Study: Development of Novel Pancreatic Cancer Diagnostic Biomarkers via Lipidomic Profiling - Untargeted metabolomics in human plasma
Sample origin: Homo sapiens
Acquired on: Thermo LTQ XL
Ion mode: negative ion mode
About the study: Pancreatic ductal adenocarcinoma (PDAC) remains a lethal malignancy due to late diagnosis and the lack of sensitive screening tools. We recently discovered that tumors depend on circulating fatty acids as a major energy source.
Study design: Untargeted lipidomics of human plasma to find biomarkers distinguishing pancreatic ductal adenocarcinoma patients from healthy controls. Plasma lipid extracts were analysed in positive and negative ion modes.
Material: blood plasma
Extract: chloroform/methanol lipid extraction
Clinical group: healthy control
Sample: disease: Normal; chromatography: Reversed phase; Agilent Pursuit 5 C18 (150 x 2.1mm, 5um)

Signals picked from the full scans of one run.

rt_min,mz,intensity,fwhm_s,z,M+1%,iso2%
2.27,89.0,1.3e5,24,-,-,-
2.28,105.0,1.7e5,66,-,-,-
2.28,187.1,1.2e5,10,-,-,-
2.34,91.0,6.8e5,4,-,-,-
2.45,91.0,7.9e5,3,-,-,-
2.45,175.0,3.1e5,64,-,-,-
2.45,267.1,1.6e5,6,-,-,-
2.45,238.9,1.2e5,35,-,-,-
2.45,213.1,9.9e4,5,-,-,-
2.45,232.9,8.4e4,17,-,-,-
2.45,159.0,7.8e4,12,-,-,-
2.58,481.3,9.8e4,6,-,-,-
2.62,233.1,7.4e4,4,-,-,-
2.65,265.1,1.3e5,9,-,-,-
2.68,233.1,1.8e5,4,-,-,-
2.71,113.0,1.2e6,89,-,-,-
2.71,91.0,1.0e6,5,-,-,-
2.71,233.1,2.6e5,3,-,-,-
2.71,181.0,2.3e5,41,-,-,-
2.71,297.2,1.8e5,12,-,-,-
2.71,201.1,9.5e4,43,-,-,-
2.71,159.0,9.3e4,20,-,-,-
2.79,215.2,1.1e5,27,-,-,-
2.84,242.9,1.1e5,42,-,-,-
2.85,239.2,1.3e5,4,-,-,-
2.94,239.1,1.5e5,8,-,-,-
2.95,249.0,1.1e5,38,-,-,-
2.96,311.2,4.2e5,11,1,19,-
3.11,391.3,5.9e6,6,1,25,3
3.11,427.3,1.6e6,6,1,26,-
3.11,429.3,4.8e5,6,1,23,-
3.11,459.3,3.1e5,6,-,-,-
3.11,449.3,2.1e5,7,-,-,-
3.11,454.3,1.7e5,4,-,-,-
3.15,213.0,8.8e4,31,-,-,-
3.18,243.2,1.3e5,46,-,-,-
3.18,187.0,8.6e4,11,-,-,-
3.19,295.2,8.7e4,5,-,-,-
3.19,105.0,7.8e4,19,-,-,-
3.19,187.1,7.8e4,16,-,-,-
3.20,325.2,5.0e5,10,1,19,-
3.21,241.2,1.6e5,6,-,-,-
3.25,250.1,8.5e5,6,1,14,-
3.25,293.2,1.1e5,6,-,-,-
3.29,343.2,7.1e4,4,-,-,-
3.35,323.2,3.4e5,5,-,-,-
3.35,313.1,2.6e5,5,-,-,-
3.35,277.2,1.0e5,4,-,-,-
3.35,315.1,9.4e4,4,-,-,-
3.43,339.2,7.5e5,8,-,-,-
3.43,297.2,2.2e5,8,-,-,-
3.43,243.2,1.7e5,15,-,-,-
3.43,249.0,9.9e4,22,-,-,-
3.45,340.2,1.4e5,6,-,-,-
3.45,229.2,1.3e5,93,-,-,-
3.48,243.2,1.9e5,22,-,-,-
3.48,145.1,5.5e4,10,-,-,-
3.56,512.3,3.9e5,5,1,22,-
3.56,257.2,2.1e5,47,-,-,-
3.56,586.3,1.8e5,5,-,-,-
3.56,498.3,1.4e5,4,-,-,-
3.56,201.1,9.7e4,52,-,-,-
3.56,215.2,8.8e4,37,-,-,-
3.56,283.2,6.6e4,10,-,-,-
3.59,562.3,1.4e5,5,-,-,-
3.62,271.2,2.3e5,46,-,-,-
3.62,249.0,9.3e4,3,-,-,-
3.65,284.2,6.5e4,3,-,-,-
3.68,473.3,7.2e5,5,1,27,-
3.68,538.3,4.0e5,5,1,25,-
3.68,378.2,1.4e5,4,-,-,-
3.69,269.2,9.3e4,14,-,-,-
3.77,249.1,2.3e5,5,-,-,-
3.80,612.3,1.8e5,4,-,-,-
3.81,524.3,4.6e5,5,1,25,-
3.81,588.3,2.4e5,5,-,-,-
3.82,500.3,2.9e5,5,-,-,-
3.85,295.2,1.1e5,4,-,-,-
3.86,564.3,1.5e6,6,1,29,-
3.87,554.3,1.0e5,5,-,-,-
3.88,476.3,8.7e5,5,1,26,-
3.89,311.3,7.2e4,11,-,-,-
3.90,285.2,2.6e5,31,-,-,-
3.90,187.1,1.2e5,37,-,-,-
3.90,325.3,7.4e4,10,-,-,-
3.95,299.3,2.5e5,29,-,-,-
3.95,379.2,2.3e5,4,-,-,-
3.95,173.1,1.8e5,98,-,-,-
3.95,452.3,9.7e4,2,-,-,-
3.95,145.1,6.3e4,7,-,-,-
4.01,590.3,1.1e5,3,-,-,-
4.01,159.1,5.9e4,8,-,-,-
4.02,566.3,1.0e5,3,-,-,-
4.03,530.3,1.5e5,8,-,-,-
4.06,480.3,4.6e4,4,-,-,-
4.07,540.3,3.1e6,7,1,28,5
4.07,213.0,3.2e4,2,-,-,-
4.09,452.3,2.9e5,5,1,21,-
4.13,339.2,1.4e5,5,-,-,-
4.14,173.1,1.5e5,8,-,-,-
